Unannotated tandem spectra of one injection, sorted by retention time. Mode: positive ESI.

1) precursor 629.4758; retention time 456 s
629.4764(1.00)
627.5259(0.04)
627.4693(0.04)
375.2424(0.04)
373.2284(0.06)
372.2062(0.03)
319.2151(0.06)
318.2029(0.02)
317.1985(0.11)
313.2624(0.02)

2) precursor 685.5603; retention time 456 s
685.5613(1.00)
683.6283(0.01)
683.5244(0.02)
683.4924(0.02)
682.5886(0.01)
666.6333(0.01)
665.6221(0.02)
664.6254(0.04)
298.2651(0.02)
262.2427(0.02)

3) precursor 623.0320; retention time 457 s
623.0317(1.00)
620.7067(0.40)
558.0151(0.35)
540.0043(0.91)
477.9866(0.35)
475.9897(0.20)
455.9820(0.18)
415.9662(0.14)
413.9727(0.12)
393.9636(0.19)

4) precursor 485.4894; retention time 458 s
431.4531(0.28)
179.1611(0.17)
151.1263(0.23)
137.1085(0.28)
123.0910(0.42)
111.0900(0.17)
109.0739(0.71)
97.0722(0.35)
95.0562(1.00)
81.0396(0.29)

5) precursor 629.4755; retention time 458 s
629.4749(1.00)
627.5123(0.07)
627.4603(0.04)
375.2455(0.03)
373.2267(0.06)
372.2077(0.03)
321.2303(0.03)
319.2145(0.06)
318.2016(0.03)
317.1977(0.17)

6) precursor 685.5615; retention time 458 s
685.5604(1.00)
683.5284(0.02)
683.4896(0.02)
682.5422(0.01)
665.6258(0.02)
664.6290(0.03)
411.3521(0.01)
280.2498(0.04)
263.2297(0.01)
262.2408(0.03)

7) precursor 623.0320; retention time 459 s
623.0315(1.00)
620.7073(0.39)
558.0137(0.31)
540.0041(0.97)
477.9879(0.39)
475.9896(0.23)
455.9830(0.18)
415.9661(0.12)
413.9717(0.13)
393.9645(0.26)

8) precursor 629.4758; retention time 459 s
629.4756(1.00)
627.5115(0.15)
626.5395(0.05)
375.2440(0.04)
373.2289(0.04)
355.0639(0.04)
321.2249(0.03)
319.2139(0.10)
318.1981(0.04)
317.2000(0.16)

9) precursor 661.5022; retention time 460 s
661.5002(1.00)
659.5612(0.35)
659.5188(0.24)
658.5142(0.18)
646.7244(0.09)
495.2653(0.08)
405.2533(0.09)
352.3853(0.35)
349.2248(0.10)
193.1016(0.08)

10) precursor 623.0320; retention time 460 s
623.0318(1.00)
620.7062(0.40)
558.0144(0.27)
540.0044(0.97)
477.9866(0.39)
475.9902(0.24)
455.9838(0.17)
415.9681(0.13)
413.9705(0.15)
393.9633(0.22)

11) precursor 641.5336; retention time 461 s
641.5328(1.00)
639.7153(0.02)
639.5235(0.02)
639.4590(0.02)
638.7066(0.10)
638.5656(0.02)
637.7101(0.02)
353.3922(0.02)
352.3865(0.01)
313.2595(0.01)

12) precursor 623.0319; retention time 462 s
623.0318(1.00)
620.7057(0.43)
558.0149(0.34)
540.0037(0.90)
477.9865(0.34)
475.9899(0.21)
455.9813(0.19)
415.9646(0.13)
413.9724(0.14)
393.9635(0.17)

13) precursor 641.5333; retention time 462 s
641.5328(1.00)
639.7086(0.01)
639.5460(0.01)
639.4943(0.02)
638.7109(0.07)
638.4732(0.01)
637.7023(0.03)
353.3848(0.01)
325.3606(0.01)
324.3532(0.01)

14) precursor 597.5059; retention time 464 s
597.5053(1.00)
595.6600(0.02)
595.4642(0.02)
594.6808(0.11)
594.2855(0.01)
593.6870(0.02)
429.3147(0.02)
339.1820(0.01)
312.3167(0.02)
311.2810(0.02)

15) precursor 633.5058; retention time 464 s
633.5056(0.70)
631.4901(1.00)
631.3793(0.09)
630.3743(0.33)
618.6949(0.07)
352.3860(0.19)
324.3541(0.17)
319.2142(0.13)
283.1632(0.10)
180.0824(0.06)

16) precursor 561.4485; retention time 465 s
561.4473(1.00)
559.4741(0.23)
559.4248(0.23)
559.1324(0.05)
558.5135(0.08)
558.4350(0.13)
522.4636(0.04)
424.3672(0.06)
307.2098(0.12)
121.0362(0.04)

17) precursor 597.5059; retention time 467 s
597.5063(1.00)
595.6910(0.02)
595.6601(0.02)
595.4572(0.02)
595.4112(0.01)
594.6803(0.10)
594.5015(0.01)
593.6763(0.01)
312.3176(0.02)
311.2834(0.01)

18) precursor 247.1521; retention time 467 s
189.0957(0.02)
165.0926(0.09)
149.0659(0.04)
148.0636(0.40)
125.0658(0.10)
124.0612(1.00)
107.0330(0.03)
83.0291(0.06)

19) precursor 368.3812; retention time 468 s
368.3805(1.00)
366.3684(0.03)
309.1592(0.02)
284.2846(0.06)
270.2708(0.02)
116.0793(0.02)
111.0527(0.02)
88.0487(0.03)

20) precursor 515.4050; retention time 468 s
515.4047(1.00)
513.5048(0.08)
513.4204(0.09)
512.4985(0.12)
484.3776(0.20)
483.3775(0.55)
284.2548(0.06)
283.2507(0.12)
257.2544(0.06)
256.2492(0.19)

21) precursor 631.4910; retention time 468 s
631.4928(1.00)
629.5275(0.05)
629.3735(0.72)
530.3737(0.04)
474.3142(0.04)
375.2449(0.07)
352.3849(0.05)
324.3555(0.05)
319.2151(0.16)
313.2650(0.04)

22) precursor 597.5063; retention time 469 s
597.5059(1.00)
595.6682(0.03)
595.5021(0.02)
594.6796(0.18)
594.4678(0.03)
593.6776(0.04)
385.2846(0.03)
312.3136(0.02)
311.2864(0.03)
296.3191(0.02)

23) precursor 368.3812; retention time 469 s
368.3808(1.00)
366.2954(0.01)
284.2856(0.02)
237.0915(0.01)
172.1501(0.03)
130.0987(0.02)
116.0812(0.02)
102.0624(0.04)
97.0702(0.02)
88.0453(0.03)

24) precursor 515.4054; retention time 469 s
515.4041(1.00)
513.5027(0.19)
513.4230(0.14)
512.5031(0.27)
512.4069(0.17)
484.3808(0.18)
483.3779(0.45)
283.2501(0.41)
257.2516(0.10)
256.2502(0.39)

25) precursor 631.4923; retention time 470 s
631.4916(1.00)
629.5485(0.06)
629.4869(0.06)
629.3746(0.59)
586.4397(0.07)
530.3690(0.08)
474.3117(0.13)
375.2449(0.08)
319.2138(0.20)
180.0820(0.06)

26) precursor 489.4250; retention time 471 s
489.4261(1.00)
487.4026(0.07)
487.3588(0.09)
487.3206(0.10)
486.4995(0.05)
473.4799(0.06)
163.0186(0.06)
96.0609(0.05)
95.0560(0.08)
84.0584(0.07)

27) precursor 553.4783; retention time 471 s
553.4785(1.00)
551.6324(0.07)
551.4520(0.02)
551.3583(0.02)
550.6254(0.16)
550.4565(0.01)
515.4054(0.01)
296.3210(0.03)
282.2685(0.01)
105.0415(0.01)

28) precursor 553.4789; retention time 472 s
553.4782(1.00)
551.6324(0.07)
551.4476(0.02)
551.3148(0.01)
550.6265(0.16)
515.4035(0.01)
385.2865(0.02)
299.0488(0.01)
296.3172(0.04)
283.2512(0.02)

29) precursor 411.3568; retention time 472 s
411.3565(1.00)
409.2134(0.10)
275.2601(0.12)
175.0914(0.13)
161.0753(0.21)
149.1112(0.09)
135.0914(0.18)
107.0585(0.07)
97.0366(0.08)
95.0563(0.11)

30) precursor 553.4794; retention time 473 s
553.4790(1.00)
551.6276(0.10)
551.4891(0.02)
551.4489(0.01)
551.3520(0.01)
550.6259(0.16)
550.4081(0.01)
550.3621(0.01)
296.3229(0.03)
283.2531(0.01)

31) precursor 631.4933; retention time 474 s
631.4938(1.00)
629.5172(0.19)
587.4462(0.20)
586.4401(0.33)
531.3754(0.16)
530.3743(0.52)
475.3116(0.22)
474.3110(0.59)
418.2436(0.15)
319.2135(0.20)

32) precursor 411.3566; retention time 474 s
411.3563(1.00)
351.1749(0.10)
340.3476(0.11)
275.2573(0.15)
237.0971(0.12)
175.0901(0.10)
163.1270(0.11)
145.0769(0.11)
95.0571(0.17)
81.0379(0.15)

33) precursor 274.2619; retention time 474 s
274.2617(1.00)
257.2520(0.05)
256.2514(0.15)
254.2338(0.19)
212.2196(0.05)
106.0577(0.10)
101.0495(0.06)
88.0440(0.11)

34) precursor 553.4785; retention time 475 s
553.4782(1.00)
551.6314(0.16)
551.4481(0.04)
551.3505(0.02)
551.3167(0.03)
550.6263(0.30)
341.2572(0.02)
296.3195(0.03)
288.1883(0.02)
283.2520(0.02)

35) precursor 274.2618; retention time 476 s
274.2618(1.00)
257.2564(0.07)
256.2480(0.10)
255.2371(0.07)
254.2322(0.15)
212.2178(0.05)
106.0590(0.06)
102.0629(0.07)
100.0475(0.06)
88.0456(0.09)

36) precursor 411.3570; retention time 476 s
411.3568(1.00)
393.3486(0.08)
340.3526(0.13)
177.1437(0.08)
175.0912(0.13)
163.0897(0.11)
161.0751(0.09)
149.1094(0.10)
147.0934(0.09)
119.0591(0.08)

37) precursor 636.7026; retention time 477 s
636.7037(1.00)
633.5079(0.03)
619.6994(0.03)
618.6918(0.07)
353.3889(0.07)
352.3881(0.14)
325.3559(0.06)
324.3540(0.19)
212.1110(0.07)
180.0828(0.10)

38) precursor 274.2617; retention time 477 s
274.2609(1.00)
256.2502(0.23)
255.2313(0.04)
254.2369(0.06)
230.2292(0.05)
106.0590(0.10)
102.0628(0.04)
88.0449(0.12)
70.0305(0.07)

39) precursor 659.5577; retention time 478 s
659.5585(1.00)
657.5127(0.48)
656.5416(0.08)
646.7299(0.03)
641.5545(0.04)
434.3252(0.06)
433.3212(0.25)
407.3086(0.06)
352.3856(0.10)
317.1994(0.06)

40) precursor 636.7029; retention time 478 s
636.7015(1.00)
633.5045(0.03)
619.6928(0.03)
618.6949(0.08)
353.3897(0.06)
352.3861(0.19)
325.3565(0.04)
324.3521(0.15)
212.1106(0.12)
180.0818(0.11)

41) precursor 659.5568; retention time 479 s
659.5562(1.00)
657.5084(0.39)
657.4187(0.03)
656.5222(0.07)
641.5436(0.06)
434.3251(0.07)
433.3264(0.18)
373.2203(0.04)
352.3824(0.04)
317.2000(0.05)

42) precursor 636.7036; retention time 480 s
636.7018(1.00)
633.5123(0.04)
619.6928(0.03)
618.6886(0.06)
353.3849(0.03)
352.3874(0.15)
325.3544(0.03)
324.3533(0.18)
212.1122(0.06)
180.0831(0.06)

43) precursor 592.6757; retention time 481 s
592.6750(1.00)
590.5684(0.01)
590.4905(0.03)
590.4396(0.01)
589.4776(0.03)
589.4337(0.01)
589.3923(0.01)
533.2368(0.01)
352.3824(0.01)
340.3832(0.01)

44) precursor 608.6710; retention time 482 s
608.6704(1.00)
591.6638(0.03)
590.6598(0.07)
356.3809(0.02)
353.3891(0.05)
352.3854(0.21)
324.3513(0.01)
300.3149(0.02)
297.3226(0.05)
296.3199(0.22)

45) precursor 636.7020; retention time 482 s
636.7023(1.00)
633.5348(0.03)
633.5003(0.03)
618.6970(0.05)
353.3905(0.06)
352.3848(0.17)
325.3542(0.03)
324.3529(0.14)
212.1112(0.05)
180.0833(0.06)

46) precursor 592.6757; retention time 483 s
592.6746(1.00)
590.5035(0.02)
589.5028(0.02)
589.4774(0.02)
533.2524(0.01)
340.3845(0.01)
338.3661(0.01)
311.2857(0.01)
109.0727(0.01)
95.0561(0.01)

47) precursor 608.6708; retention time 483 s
608.6697(1.00)
591.6613(0.04)
590.6569(0.07)
356.3811(0.02)
353.3896(0.06)
352.3853(0.20)
324.3518(0.01)
300.3153(0.02)
297.3239(0.05)
296.3202(0.23)

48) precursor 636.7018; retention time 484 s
636.7025(1.00)
633.5054(0.03)
619.6960(0.03)
618.6851(0.08)
353.3900(0.03)
352.3861(0.16)
328.3459(0.03)
325.3530(0.04)
324.3526(0.18)
180.0809(0.04)

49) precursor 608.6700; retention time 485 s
608.6703(1.00)
591.6642(0.04)
590.6608(0.07)
356.3800(0.02)
353.3878(0.05)
352.3858(0.21)
324.3523(0.01)
300.3140(0.03)
297.3241(0.05)
296.3202(0.23)

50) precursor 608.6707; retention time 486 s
608.6704(1.00)
591.6649(0.04)
590.6589(0.07)
356.3798(0.02)
353.3879(0.06)
352.3856(0.22)
324.3520(0.01)
300.3168(0.02)
297.3243(0.05)
296.3200(0.24)

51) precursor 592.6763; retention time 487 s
592.6746(1.00)
590.6694(0.01)
590.5748(0.01)
590.4801(0.02)
589.4811(0.03)
589.4280(0.01)
589.3163(0.01)
547.2830(0.01)
312.3157(0.01)
311.2843(0.01)

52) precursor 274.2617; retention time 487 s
274.2619(1.00)
272.2475(0.07)
256.2485(0.28)
254.2334(0.18)
230.1292(0.07)
212.2194(0.06)
106.0581(0.15)
88.0446(0.13)
70.0331(0.08)

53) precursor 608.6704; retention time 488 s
608.6702(1.00)
591.6638(0.04)
590.6596(0.08)
356.3790(0.03)
353.3896(0.05)
352.3857(0.21)
338.3682(0.01)
300.3153(0.02)
297.3245(0.05)
296.3196(0.23)

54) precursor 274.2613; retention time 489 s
274.2603(1.00)
256.2520(0.22)
255.2393(0.06)
254.2316(0.08)
230.2343(0.05)
106.0591(0.14)
102.0624(0.09)
88.0458(0.06)

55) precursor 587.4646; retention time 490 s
587.4636(1.00)
585.4457(0.32)
584.5675(0.06)
584.4902(0.08)
568.5067(0.04)
558.0103(0.05)
332.2217(0.10)
331.2148(0.60)
283.2518(0.04)
209.1002(0.05)

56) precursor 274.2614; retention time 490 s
274.2604(1.00)
256.2509(0.24)
255.2443(0.04)
254.2339(0.15)
212.2168(0.04)
106.0591(0.07)
105.0405(0.05)
102.0628(0.05)
88.0453(0.07)
70.0322(0.07)

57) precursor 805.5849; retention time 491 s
805.5840(1.00)
803.6087(0.12)
746.5651(0.11)
745.5618(0.20)
686.5297(0.03)
685.5413(0.06)
673.4692(0.08)
464.3011(0.03)
463.2966(0.11)
365.2597(0.11)

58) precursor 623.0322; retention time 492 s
623.0328(1.00)
620.7072(0.73)
558.0181(0.28)
540.0043(0.95)
477.9857(0.31)
475.9907(0.20)
455.9858(0.18)
413.9730(0.15)
393.9645(0.19)
331.9454(0.16)

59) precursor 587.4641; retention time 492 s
587.4642(1.00)
585.4518(0.16)
585.2968(0.05)
584.5178(0.07)
584.4536(0.03)
558.0073(0.04)
332.2204(0.26)
331.2157(0.79)
311.2823(0.08)
123.0923(0.03)

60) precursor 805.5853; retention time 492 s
805.5827(1.00)
803.6021(0.06)
802.5968(0.04)
747.5742(0.03)
746.5605(0.11)
745.5573(0.18)
685.5414(0.08)
673.4695(0.05)
463.2975(0.09)
365.2589(0.08)

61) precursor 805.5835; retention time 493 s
805.5840(1.00)
803.6062(0.07)
746.5662(0.09)
745.5605(0.24)
686.5457(0.05)
685.5428(0.09)
674.4766(0.03)
673.4666(0.10)
463.2980(0.09)
365.2576(0.13)

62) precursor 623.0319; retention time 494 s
623.0338(0.96)
620.7072(0.75)
558.0133(0.28)
540.0047(1.00)
477.9847(0.37)
475.9893(0.18)
455.9845(0.15)
415.9674(0.15)
413.9693(0.17)
393.9660(0.17)

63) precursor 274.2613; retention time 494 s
274.2603(1.00)
272.2455(0.06)
257.2593(0.08)
256.2482(0.18)
254.2322(0.10)
102.0619(0.06)
88.0463(0.06)

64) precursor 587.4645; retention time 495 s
587.4642(1.00)
585.4885(0.08)
585.4413(0.06)
584.5402(0.03)
584.4807(0.03)
333.2230(0.03)
332.2195(0.15)
331.2146(0.62)
209.0995(0.02)
107.0575(0.03)

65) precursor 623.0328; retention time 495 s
623.0323(1.00)
620.7068(0.76)
558.0138(0.29)
540.0040(0.80)
477.9883(0.26)
475.9886(0.19)
455.9807(0.18)
415.9671(0.14)
393.9629(0.15)
331.9423(0.10)

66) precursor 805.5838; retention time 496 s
805.5837(1.00)
803.6002(0.10)
746.5634(0.14)
745.5616(0.23)
686.5444(0.04)
685.5410(0.07)
673.4673(0.06)
463.2961(0.09)
403.2761(0.04)
365.2565(0.08)

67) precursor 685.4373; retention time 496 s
685.4371(1.00)

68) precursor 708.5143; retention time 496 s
664.4585(0.37)
663.4543(0.65)
609.3973(0.10)
608.3938(0.40)
607.3906(0.98)
552.3293(0.35)
551.3268(1.00)
496.2669(0.24)
495.2628(0.84)
439.1969(0.13)

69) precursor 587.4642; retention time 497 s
587.4631(1.00)
585.4937(0.08)
584.5757(0.03)
584.5341(0.03)
584.4917(0.03)
558.0148(0.03)
487.3670(0.02)
332.2192(0.11)
331.2146(0.66)
95.0567(0.02)

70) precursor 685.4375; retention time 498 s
685.4373(1.00)

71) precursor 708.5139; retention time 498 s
664.4585(0.36)
663.4545(0.72)
609.3974(0.09)
608.3939(0.45)
607.3909(0.93)
552.3304(0.39)
551.3273(1.00)
496.2667(0.28)
495.2625(0.86)
439.2000(0.16)

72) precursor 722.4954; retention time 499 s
686.4403(0.31)
685.4370(1.00)
664.4579(0.05)
663.4540(0.10)
608.3939(0.07)
607.3909(0.15)
552.3302(0.07)
551.3272(0.17)
496.2660(0.05)
495.2634(0.16)

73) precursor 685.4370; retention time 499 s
685.4369(1.00)

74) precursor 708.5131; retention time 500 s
665.4617(0.09)
664.4589(0.38)
663.4544(0.79)
608.3948(0.46)
607.3908(1.00)
552.3300(0.44)
551.3271(0.98)
496.2663(0.29)
495.2630(0.89)
439.1981(0.17)

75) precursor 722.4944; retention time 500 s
686.4409(0.31)
685.4370(1.00)
664.4580(0.05)
663.4548(0.10)
608.3943(0.07)
607.3911(0.17)
552.3310(0.08)
551.3270(0.19)
496.2662(0.06)
495.2627(0.19)

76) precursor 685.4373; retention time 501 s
685.4368(1.00)

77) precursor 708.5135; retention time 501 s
665.4586(0.09)
664.4567(0.32)
663.4526(0.71)
608.3939(0.40)
607.3904(0.91)
552.3300(0.40)
551.3267(1.00)
496.2666(0.28)
495.2622(0.81)
439.1985(0.19)

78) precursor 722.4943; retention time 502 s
686.4406(0.32)
685.4368(1.00)
664.4580(0.05)
663.4536(0.12)
608.3947(0.08)
607.3907(0.17)
552.3294(0.07)
551.3270(0.20)
496.2663(0.06)
495.2626(0.19)

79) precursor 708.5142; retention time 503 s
664.4587(0.34)
663.4553(0.66)
609.3983(0.10)
608.3943(0.40)
607.3917(0.86)
552.3298(0.39)
551.3266(1.00)
496.2663(0.30)
495.2632(0.86)
439.1985(0.15)

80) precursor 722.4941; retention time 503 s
686.4410(0.31)
685.4374(1.00)
664.4584(0.05)
663.4546(0.11)
608.3947(0.08)
607.3911(0.18)
552.3310(0.08)
551.3277(0.21)
496.2681(0.06)
495.2635(0.19)

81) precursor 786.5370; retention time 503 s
664.4573(0.10)
663.4541(0.20)
608.3948(0.12)
607.3905(0.30)
552.3293(0.11)
551.3281(0.29)
496.2682(0.06)
495.2628(0.20)
125.0610(0.08)
124.0615(1.00)

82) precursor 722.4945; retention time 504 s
686.4406(0.32)
685.4374(1.00)
664.4578(0.06)
663.4551(0.12)
608.3940(0.08)
607.3911(0.18)
552.3305(0.08)
551.3273(0.23)
496.2667(0.08)
495.2638(0.25)

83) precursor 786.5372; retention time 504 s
664.4584(0.14)
663.4550(0.26)
608.3953(0.13)
607.3914(0.28)
552.3310(0.12)
551.3271(0.32)
496.2664(0.07)
495.2631(0.23)
125.0617(0.08)
124.0616(1.00)

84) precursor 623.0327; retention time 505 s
623.0298(1.00)
620.7078(0.20)
558.0149(0.36)
540.0056(0.96)
477.9858(0.36)
475.9898(0.20)
455.9822(0.22)
415.9633(0.12)
413.9721(0.10)
393.9641(0.20)

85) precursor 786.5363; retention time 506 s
664.4573(0.11)
663.4537(0.20)
608.3946(0.12)
607.3916(0.28)
552.3293(0.13)
551.3273(0.35)
496.2651(0.09)
495.2635(0.28)
125.0619(0.10)
124.0615(1.00)

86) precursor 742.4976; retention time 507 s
686.4387(0.48)
685.4366(1.00)
664.4589(0.12)
663.4506(0.32)
607.3909(0.34)
552.3325(0.20)
551.3267(0.44)
495.2630(0.40)
83.0292(0.48)
80.0178(0.69)

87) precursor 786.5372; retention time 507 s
664.4589(0.11)
663.4552(0.20)
608.3936(0.13)
607.3914(0.26)
552.3303(0.11)
551.3269(0.28)
496.2666(0.07)
495.2627(0.26)
125.0609(0.09)
124.0615(1.00)

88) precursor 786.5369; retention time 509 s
664.4575(0.10)
663.4547(0.19)
608.3957(0.10)
607.3917(0.27)
552.3304(0.12)
551.3279(0.28)
496.2655(0.07)
495.2641(0.23)
125.0617(0.09)
124.0617(1.00)

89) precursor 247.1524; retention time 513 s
245.1978(0.03)
165.0925(0.13)
148.0631(0.29)
125.0635(0.10)
124.0613(1.00)
107.0327(0.10)
83.0294(0.09)

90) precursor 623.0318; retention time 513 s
623.0334(1.00)
620.7059(0.66)
558.0113(0.11)
540.0041(0.44)
477.9860(0.21)
475.9908(0.07)
455.9832(0.05)
415.9714(0.05)
393.9617(0.07)
351.9486(0.04)

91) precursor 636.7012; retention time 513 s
636.7024(1.00)
634.4890(0.03)
633.5281(0.03)
618.6927(0.04)
356.3728(0.02)
353.3882(0.05)
352.3847(0.17)
328.3444(0.02)
325.3553(0.05)
324.3532(0.17)

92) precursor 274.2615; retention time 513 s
274.2612(1.00)
272.2415(0.06)
256.2492(0.17)
254.2345(0.15)
230.1236(0.04)
106.0589(0.07)
88.0468(0.12)

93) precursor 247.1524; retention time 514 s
165.0933(0.12)
148.0635(0.19)
125.0633(0.07)
124.0611(1.00)
107.0329(0.05)
83.0285(0.04)
65.9997(0.02)

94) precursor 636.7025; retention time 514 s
636.7010(1.00)
633.5254(0.03)
633.4924(0.03)
619.6960(0.03)
618.6923(0.06)
353.3918(0.04)
352.3874(0.16)
325.3562(0.04)
324.3528(0.13)
193.1012(0.02)

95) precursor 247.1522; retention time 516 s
189.0939(0.03)
165.0938(0.08)
149.0643(0.02)
148.0649(0.26)
125.0634(0.07)
124.0612(1.00)
107.0339(0.11)
83.0299(0.02)

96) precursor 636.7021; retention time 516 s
636.7032(1.00)
634.4874(0.03)
633.5387(0.03)
619.7012(0.03)
618.6900(0.05)
353.3894(0.06)
352.3851(0.19)
328.3497(0.02)
325.3598(0.05)
324.3538(0.16)

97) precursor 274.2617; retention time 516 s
274.2619(1.00)
272.2442(0.05)
257.2578(0.05)
256.2492(0.18)
254.2381(0.08)
230.2303(0.05)
230.1256(0.04)
212.2193(0.08)
106.0587(0.10)
88.0453(0.07)

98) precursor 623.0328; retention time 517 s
623.0326(1.00)
621.5195(0.06)
620.7047(0.74)
558.0161(0.12)
541.0018(0.05)
540.0058(0.39)
477.9836(0.22)
475.9891(0.07)
415.9676(0.06)
393.9613(0.05)

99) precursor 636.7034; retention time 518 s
636.7016(1.00)
619.6948(0.03)
618.6902(0.06)
380.4202(0.02)
356.3780(0.02)
353.3881(0.06)
352.3874(0.11)
325.3589(0.03)
324.3522(0.11)
296.3199(0.02)

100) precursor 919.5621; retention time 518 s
919.5629(1.00)
902.5594(0.24)
901.5517(0.24)
622.2782(0.25)
604.2704(0.13)
592.2637(0.15)
591.2596(0.40)
579.2892(0.15)
578.2899(0.33)
563.2662(0.22)

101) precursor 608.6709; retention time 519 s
608.6708(1.00)
606.6553(0.01)
591.6622(0.04)
590.6609(0.07)
356.3800(0.01)
353.3889(0.06)
352.3861(0.23)
300.3148(0.03)
297.3235(0.05)
296.3203(0.21)

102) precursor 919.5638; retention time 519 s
919.5645(1.00)
902.5591(0.20)
901.5483(0.19)
623.2809(0.15)
622.2790(0.22)
591.2589(0.54)
579.2911(0.14)
578.2870(0.33)
563.2606(0.15)
506.2679(0.14)

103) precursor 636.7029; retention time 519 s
636.7024(1.00)
634.5477(0.03)
633.5211(0.02)
619.6921(0.04)
618.6910(0.06)
380.4199(0.02)
353.3935(0.03)
352.3858(0.17)
325.3595(0.03)
324.3534(0.16)

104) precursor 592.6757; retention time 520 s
592.6743(1.00)
590.5554(0.01)
590.4822(0.01)
589.4848(0.01)
589.4299(0.01)
533.2573(0.01)
312.3124(0.01)
284.3204(0.01)
283.2555(0.01)
197.0570(0.01)

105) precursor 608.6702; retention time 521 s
608.6708(1.00)
591.6617(0.04)
590.6603(0.07)
356.3798(0.02)
353.3895(0.06)
352.3862(0.21)
324.3551(0.02)
300.3159(0.03)
297.3234(0.05)
296.3204(0.24)

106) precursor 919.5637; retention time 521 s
919.5642(1.00)
902.5634(0.17)
901.5530(0.22)
677.3009(0.16)
622.2819(0.20)
592.2632(0.33)
591.2595(0.74)
579.2947(0.16)
578.2875(0.31)
506.2650(0.13)

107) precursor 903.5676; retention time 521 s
903.5690(1.00)
887.5718(0.12)
886.5680(0.28)
885.5571(0.34)
607.2891(0.18)
606.2828(0.36)
521.2427(0.13)
520.2427(0.37)
492.2499(0.11)
460.2211(0.11)

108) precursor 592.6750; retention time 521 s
592.6766(1.00)
590.5742(0.01)
590.5059(0.01)
589.5115(0.01)
589.4372(0.02)
340.3900(0.01)
338.3346(0.01)
312.3159(0.02)
311.2835(0.01)
283.2492(0.03)

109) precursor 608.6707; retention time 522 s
608.6708(1.00)
591.6625(0.04)
590.6614(0.08)
356.3806(0.03)
353.3887(0.06)
352.3853(0.23)
300.3139(0.03)
297.3236(0.05)
296.3197(0.25)
282.3039(0.01)

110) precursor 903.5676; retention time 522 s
903.5673(1.00)
887.5632(0.11)
886.5645(0.29)
885.5562(0.32)
607.2860(0.15)
606.2839(0.39)
521.2458(0.17)
520.2437(0.37)
519.2366(0.12)
460.2205(0.10)

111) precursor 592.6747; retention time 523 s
592.6752(1.00)
590.6669(0.01)
590.5601(0.01)
590.4884(0.02)
590.4418(0.01)
589.5261(0.02)
589.4503(0.02)
312.3200(0.01)
284.3181(0.01)
283.2550(0.01)

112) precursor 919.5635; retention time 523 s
919.5634(1.00)
902.5560(0.14)
901.5535(0.13)
677.2971(0.23)
651.2831(0.12)
622.2805(0.26)
592.2598(0.29)
591.2592(0.74)
578.2888(0.24)
563.2617(0.15)

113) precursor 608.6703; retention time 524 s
608.6700(1.00)
591.6602(0.04)
590.6575(0.07)
356.3813(0.03)
353.3898(0.07)
352.3856(0.24)
324.3522(0.02)
300.3147(0.03)
297.3228(0.07)
296.3202(0.23)

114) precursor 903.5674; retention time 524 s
903.5685(1.00)
887.5667(0.13)
886.5609(0.34)
885.5583(0.36)
607.2861(0.17)
606.2825(0.44)
575.2644(0.12)
521.2474(0.11)
520.2428(0.50)
519.2369(0.14)

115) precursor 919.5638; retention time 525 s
919.5606(1.00)
902.5537(0.16)
901.5475(0.17)
678.3013(0.14)
677.2968(0.24)
622.2844(0.17)
592.2626(0.37)
591.2577(0.76)
578.2870(0.15)
531.2383(0.15)

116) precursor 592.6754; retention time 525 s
592.6745(1.00)
590.5780(0.01)
590.5010(0.01)
589.5110(0.01)
589.4306(0.01)
533.2551(0.01)
317.1625(0.01)
312.3139(0.02)
311.2822(0.01)
283.2520(0.01)

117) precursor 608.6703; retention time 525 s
608.6700(1.00)
591.6639(0.04)
590.6594(0.06)
356.3791(0.02)
353.3893(0.06)
352.3852(0.22)
324.3517(0.02)
300.3156(0.02)
297.3236(0.06)
296.3195(0.21)

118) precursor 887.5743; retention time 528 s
887.5720(1.00)
885.5554(0.10)
869.5625(0.11)
610.2709(0.16)
609.2697(0.42)
608.2585(0.11)
593.2761(0.14)
592.2645(0.32)
591.2587(0.71)
531.2316(0.10)

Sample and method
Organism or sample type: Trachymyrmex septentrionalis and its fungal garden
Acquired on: impact HD
Study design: Extracts of Trachymyrmex septentrionalis fungus gardens were collected on sampling trips in New Jersey (2017) and North Carolina (2019) and profiled by LC-MS/MS. The design is observational, comparing sampling region and garden chamber, with blanks, QC and standards included.
Material: fungus garden
Latitude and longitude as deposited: 34.59 N, 78.45 W
Extract: dichloromethane:methanol 2:1
Title: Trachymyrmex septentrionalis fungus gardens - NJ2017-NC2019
